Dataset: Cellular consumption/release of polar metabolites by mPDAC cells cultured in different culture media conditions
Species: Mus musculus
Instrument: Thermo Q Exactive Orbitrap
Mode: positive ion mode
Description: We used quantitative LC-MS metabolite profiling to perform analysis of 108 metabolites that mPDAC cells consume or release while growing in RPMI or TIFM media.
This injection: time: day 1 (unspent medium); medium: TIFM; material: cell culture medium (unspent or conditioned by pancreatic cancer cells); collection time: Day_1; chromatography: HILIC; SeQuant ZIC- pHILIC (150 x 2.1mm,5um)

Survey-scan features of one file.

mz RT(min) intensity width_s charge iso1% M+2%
266.138 9.45 8.0e6 15 - - -
86.097 9.45 2.8e6 13 - - -
341.049 9.45 2.0e6 21 - - -
132.061 9.47 1.2e7 14 - - -
132.118 9.47 5.7e6 7 - - -
271.365 9.47 1.9e6 15 - - -
586.855 9.47 1.7e6 20 - - -
159.443 9.47 1.5e6 6 - - -
192.272 9.47 1.3e6 24 - - -
301.173 9.47 1.1e6 9 - - -
132.072 9.49 4.4e7 9 - - -
132.070 9.49 2.4e7 6 - - -
280.093 9.49 6.2e6 14 - - -
72.056 9.49 5.0e6 11 - - -
134.084 9.49 4.0e6 21 - - -
638.013 9.49 2.9e6 8 - - -
350.419 9.49 2.2e6 9 - - -
250.889 9.49 1.8e6 20 - - -
287.220 9.49 1.5e6 16 - - -
264.964 9.49 1.3e6 22 - - -
301.951 9.49 1.3e6 13 - - -
98.834 9.49 1.3e6 7 - - -
132.082 9.51 5.3e7 19 - - -
132.068 9.51 1.1e7 9 - - -
389.180 9.51 6.9e6 9 - - -
284.107 9.51 5.1e6 13 - - -
335.021 9.51 2.8e6 5 - - -
523.469 9.51 2.1e6 9 - - -
92.482 9.51 2.0e6 18 - - -
294.445 9.51 1.9e6 21 - - -
109.809 9.51 1.4e6 16 - - -
106.000 9.51 1.4e6 18 - - -
74.852 9.51 1.4e6 15 - - -
98.816 9.51 1.3e6 18 - - -
85.197 9.51 1.3e6 11 - - -
98.002 9.51 1.2e6 21 - - -
73.611 9.51 1.1e6 20 - - -
81.207 9.51 1.1e6 14 - - -
133.074 9.53 6.9e7 19 - - -
132.062 9.53 1.8e7 15 - - -
132.090 9.53 1.5e7 13 - - -
424.008 9.53 4.8e6 9 - - -
159.499 9.53 4.4e6 20 - - -
87.079 9.53 4.1e6 9 - - -
662.512 9.53 2.5e6 9 - - -
148.133 9.53 2.5e6 21 - - -
119.329 9.53 2.0e6 18 - - -
506.438 9.53 1.9e6 18 - - -
216.328 9.53 1.6e6 20 - - -
395.816 9.53 1.6e6 15 - - -
99.431 9.53 1.4e6 13 - - -
78.100 9.53 1.2e6 7 - - -
108.151 9.53 1.1e6 13 - - -
79.115 9.53 1.1e6 12 - - -
98.807 9.53 1.1e6 8 - - -
263.147 9.54 8.5e7 12 1 8 -
159.442 9.54 2.2e6 20 - - -
232.649 9.54 2.0e6 19 - - -
753.782 9.54 1.9e6 20 - - -
205.905 9.54 1.7e6 16 - - -
104.427 9.54 1.5e6 14 - - -
197.556 9.54 1.4e6 21 - - -
312.404 9.54 1.4e6 11 - - -
237.908 9.54 1.3e6 25 - - -
74.221 9.54 1.2e6 18 - - -
117.451 9.54 1.1e6 21 - - -
109.254 9.54 1.1e6 16 - - -
132.077 9.56 7.2e9 19 1 0 -
133.081 9.56 3.2e8 19 1 8 -
335.044 9.56 2.6e6 9 - - -
662.500 9.56 2.3e6 11 - - -
264.144 9.56 2.0e6 9 - - -
188.445 9.56 1.8e6 22 - - -
256.782 9.56 1.6e6 21 - - -
211.764 9.56 1.4e6 19 - - -
107.608 9.56 1.4e6 20 - - -
97.533 9.56 1.3e6 16 - - -
85.207 9.56 1.3e6 20 - - -
469.807 9.56 1.3e6 18 - - -
90.055 9.58 8.1e7 8 - - -
553.858 9.58 2.6e6 8 - - -
159.559 9.58 2.4e6 21 - - -
360.175 9.58 1.6e6 20 - - -
221.040 9.58 1.5e6 20 - - -
245.196 9.58 1.5e6 22 - - -
227.562 9.58 1.3e6 9 - - -
89.217 9.58 1.3e6 20 - - -
320.608 9.58 1.2e6 21 - - -
82.647 9.58 1.1e6 13 - - -
132.073 9.60 4.8e7 11 - - -
132.092 9.60 1.9e7 9 - - -
132.064 9.60 1.6e7 7 - - -
132.066 9.60 1.2e7 12 - - -
132.087 9.60 1.1e7 12 - - -
93.065 9.60 4.3e6 13 - - -
523.458 9.60 2.2e6 18 - - -
350.412 9.60 1.8e6 13 - - -
168.776 9.60 1.7e6 20 - - -
384.582 9.60 1.6e6 22 - - -
128.710 9.60 1.5e6 14 - - -
119.963 9.60 1.3e6 7 - - -
115.618 9.60 1.2e6 13 - - -
173.116 9.60 1.2e6 18 - - -
86.420 9.60 1.1e6 20 - - -
424.001 9.62 1.9e6 19 - - -
424.035 9.64 3.4e6 8 - - -
637.991 9.64 2.2e6 13 - - -
131.082 9.64 2.1e6 5 - - -
125.920 9.64 1.4e6 12 - - -
132.038 9.66 4.4e6 18 - - -
91.059 9.66 2.1e6 14 - - -
157.081 9.66 1.6e6 15 - - -
391.102 9.66 1.3e6 6 - - -
132.094 9.68 9.7e6 8 - - -
132.081 9.70 6.9e7 20 - - -
132.085 9.70 1.6e7 6 - - -
162.113 9.70 1.3e6 13 - - -
198.098 9.72 1.9e6 13 - - -
148.118 9.74 3.0e6 41 - - -
424.013 9.74 1.7e6 14 - - -
174.076 9.74 1.5e6 6 - - -
169.059 9.76 5.7e6 7 - - -
84.045 9.76 3.8e6 5 - - -
348.071 9.78 3.4e6 12 - - -
124.079 9.80 1.3e6 11 - - -
159.504 9.80 1.2e6 11 - - -
147.071 9.82 5.8e6 15 - - -
293.146 9.82 1.5e6 13 - - -
130.055 9.82 1.5e6 14 - - -
84.045 9.84 6.5e6 12 - - -
148.074 9.84 5.3e6 15 - - -
147.077 9.86 8.7e8 14 1 6 1
130.050 9.86 3.0e8 15 1 4 -
152.094 9.86 2.8e8 15 - - -
151.090 9.86 8.1e6 15 - - -
101.071 9.86 2.5e6 14 - - -
154.098 9.86 2.3e6 12 - - -
153.091 9.86 2.3e6 13 - - -
685.187 9.86 1.3e6 15 - - -
135.067 9.88 5.5e7 15 - - -
110.027 9.88 1.4e6 13 - - -
171.077 9.90 1.2e7 16 1 8 -
130.045 9.90 2.0e6 8 - - -
152.087 9.90 1.9e6 13 - - -
134.064 9.90 1.8e6 18 - - -
88.058 9.90 1.6e6 15 - - -
81.045 9.90 1.3e6 134 - - -
147.057 9.90 1.1e6 9 - - -
147.085 9.92 2.8e6 14 - - -
152.089 9.92 1.4e6 11 - - -
130.057 9.92 1.2e6 11 - - -
126.022 9.94 5.9e7 13 1 3 4
129.026 9.94 1.6e7 14 - - -
143.049 9.94 6.6e6 14 - - -
167.049 9.94 4.3e6 14 - - -
176.094 9.94 3.5e6 15 - - -
190.119 9.94 2.0e6 14 - - -
251.037 9.96 3.9e6 11 - - -
146.053 9.96 2.1e6 13 - - -
147.060 9.96 1.9e6 16 - - -
254.041 9.96 1.6e6 9 - - -
170.053 10.00 1.2e6 14 - - -
133.061 10.02 1.5e7 11 - - -
182.132 10.02 4.2e6 12 - - -
137.075 10.02 2.9e6 12 - - -
460.195 10.05 1.3e6 11 1 20 -
90.055 10.07 1.7e7 8 - - -
190.072 10.07 3.0e6 12 1 6 -
189.124 10.07 2.7e6 11 - - -
197.095 10.09 5.2e6 11 - - -
93.065 10.09 1.9e6 13 - - -
104.071 10.11 8.6e7 7 - - -
227.114 10.13 1.7e6 17 - - -
86.060 10.15 3.8e6 5 - - -
104.071 10.17 1.2e8 13 1 4 -
108.084 10.17 7.8e6 12 - - -
87.044 10.19 4.2e6 13 1 5 -
86.060 10.21 4.4e6 9 1 4 -
227.125 10.21 1.3e6 21 - - -
76.040 10.23 1.1e7 4 - - -
78.046 10.23 8.7e6 4 - - -
169.059 10.23 1.1e6 13 - - -
308.092 10.25 1.6e6 11 - - -
228.100 10.25 1.6e6 11 - - -
109.060 10.29 1.5e7 9 - - -
106.050 10.29 1.0e7 11 1 3 -
76.040 10.31 2.6e7 6 1 3 -
78.046 10.31 2.2e7 9 - - -
212.096 10.33 3.3e7 34 1 7 -
117.066 10.33 2.0e6 11 - - -
119.073 10.33 1.5e6 12 - - -
184.063 10.35 2.9e6 15 - - -
262.051 10.37 2.3e7 14 1 5 3
367.140 10.37 9.8e6 9 1 11 -
125.000 10.37 1.9e6 11 - - -
194.085 10.37 1.6e6 29 - - -
148.054 10.37 1.6e6 11 - - -
184.074 10.39 1.1e9 12 1 5 1
118.061 10.39 2.3e7 15 1 4 -
395.162 10.41 1.6e6 11 - - -
189.091 10.41 1.3e6 12 - - -
98.984 10.41 1.3e6 9 - - -
159.502 10.41 1.1e6 18 - - -
184.082 10.43 9.5e6 12 - - -
184.085 10.43 3.9e6 11 - - -
206.056 10.43 3.4e6 14 - - -
185.071 10.43 3.3e6 12 - - -
102.055 10.43 1.8e6 14 - - -
184.060 10.43 1.8e6 11 - - -
155.082 10.43 1.3e6 13 - - -
148.061 10.45 2.4e8 14 1 5 1
153.078 10.45 1.5e8 14 - - -
359.170 10.45 2.5e6 9 1 27 -
84.045 10.45 2.1e6 14 - - -
177.101 10.45 1.6e6 13 - - -
214.092 10.45 1.6e6 29 - - -
181.120 10.45 1.3e6 14 - - -
424.007 10.45 1.3e6 12 - - -
184.097 10.47 2.4e6 5 - - -
184.053 10.47 1.7e6 12 - - -
152.074 10.49 4.7e6 14 - - -
176.103 10.51 1.5e8 14 1 5 1
182.124 10.51 3.7e7 14 - - -
271.142 10.51 3.2e6 13 - - -
159.077 10.53 3.1e7 14 1 6 -
104.107 10.53 1.2e7 5 - - -
114.067 10.53 6.5e6 48 - - -
165.097 10.53 6.4e6 15 - - -
198.085 10.53 3.0e6 11 - - -
200.103 10.53 1.3e6 13 - - -
176.095 10.57 1.2e6 7 - - -
104.107 10.59 9.2e7 5 - - -
162.077 10.59 1.0e7 12 1 5 -
168.097 10.59 4.0e6 12 - - -
138.059 10.64 3.7e7 12 - - -
134.045 10.64 2.7e7 12 1 5 1
144.066 10.64 1.2e6 12 - - -
363.167 10.64 1.1e6 14 - - -
105.111 10.66 1.6e7 6 - - -
104.102 10.72 2.0e6 5 - - -
104.115 10.76 1.6e6 5 - - -
104.123 10.78 1.7e6 9 - - -
113.164 10.80 4.8e7 15 - - -
212.044 10.80 9.5e6 12 1 5 -
104.107 10.82 9.4e8 9 1 5 -
276.120 10.82 3.1e6 9 1 15 -
212.106 10.82 1.4e6 8 - - -
182.085 10.82 1.3e6 24 - - -
205.082 10.84 2.0e6 11 - - -
104.113 10.86 3.6e6 8 - - -
105.104 10.86 2.8e6 21 - - -
104.119 10.86 2.4e6 8 - - -
114.167 10.86 1.8e6 19 - - -
104.111 10.88 5.8e6 12 - - -
104.117 10.90 1.8e6 23 - - -
104.097 10.92 2.1e6 12 - - -
88.076 10.92 1.8e6 210 - - -
104.111 10.96 2.7e6 14 - - -
114.067 10.98 1.0e7 29 - - -
104.098 10.98 1.8e6 19 - - -
122.071 11.00 2.4e6 11 - - -
104.071 11.04 9.9e6 23 - - -
241.032 11.06 2.3e6 12 1 7 13
104.107 11.10 3.1e8 8 - - -
265.113 11.10 4.6e7 19 1 12 4
249.046 11.10 1.6e6 11 1 5 9
132.077 11.12 1.6e7 31 - - -
144.048 11.12 3.1e6 16 1 6 -
130.050 11.12 3.0e6 10 - - -
122.071 11.12 2.7e6 10 1 7 -
142.027 11.14 1.5e7 12 1 2 1
104.071 11.68 6.2e6 13 - - -
104.071 11.84 6.8e6 6 - - -
104.071 11.88 7.7e6 6 - - -
427.096 11.94 8.2e6 13 1 15 9
278.064 11.96 1.5e6 13 1 9 -
104.071 12.18 8.2e6 19 - - -
156.077 12.18 3.8e6 65 1 6 -
307.084 12.43 1.1e6 12 2 29 -
613.160 12.45 6.1e6 12 1 25 9
633.227 12.45 1.3e6 12 1 4 9
234.078 12.45 1.1e6 13 1 8 5
227.126 12.49 1.2e6 58 - - -
104.071 12.57 8.9e6 39 - - -
104.107 12.57 2.7e6 18 - - -
132.077 12.65 2.6e6 13 - - -
210.062 12.79 1.8e6 10 1 6 -
215.017 12.81 1.1e7 10 1 7 1
256.044 12.81 1.3e6 10 1 10 -
104.071 12.87 7.1e6 32 - - -
132.077 12.89 2.4e6 14 - - -
121.088 12.89 1.4e6 5 - - -
115.087 12.91 4.0e6 6 1 3 -
104.107 12.97 2.0e6 43 - - -
133.098 12.99 1.2e8 22 1 6 -
269.163 12.99 5.9e6 17 1 11 -
135.085 13.03 1.1e6 13 - - -
138.114 13.05 2.6e7 17 - - -
116.071 13.05 1.2e7 22 1 5 -
115.087 13.05 4.7e6 18 1 4 -
121.088 13.05 2.4e6 18 - - -
156.077 13.35 2.3e6 95 - - -
132.077 13.53 1.7e6 11 - - -
104.071 13.67 6.8e6 56 - - -
104.107 13.67 1.5e6 18 - - -
147.113 14.01 4.1e7 8 - - -
130.087 14.01 1.7e7 8 - - -
147.113 14.07 4.6e7 10 1 7 -
130.087 14.07 1.9e7 11 1 6 -
153.133 14.09 8.7e6 18 - - -
136.107 14.09 1.8e6 18 - - -
104.107 14.17 1.5e6 35 - - -
104.071 14.30 5.9e6 17 - - -
88.076 14.30 1.3e6 15 - - -
114.067 14.46 1.9e6 25 - - -
88.076 14.58 1.2e6 35 - - -
181.146 14.62 2.5e6 23 - - -
183.144 14.62 1.2e6 26 - - -
135.115 14.64 1.4e6 29 - - -
181.139 14.65 3.2e8 26 - - -
180.136 14.65 1.3e7 26 - - -
175.119 14.65 6.4e6 26 1 6 -
182.137 14.65 4.0e6 26 - - -
164.113 14.65 1.8e6 30 - - -
104.071 15.07 5.5e6 23 - - -
104.071 15.24 5.6e6 7 - - -
104.071 15.32 6.1e6 13 - - -
104.071 15.52 6.0e6 12 - - -
104.071 15.82 5.9e6 11 - - -
104.071 16.17 5.2e6 11 - - -
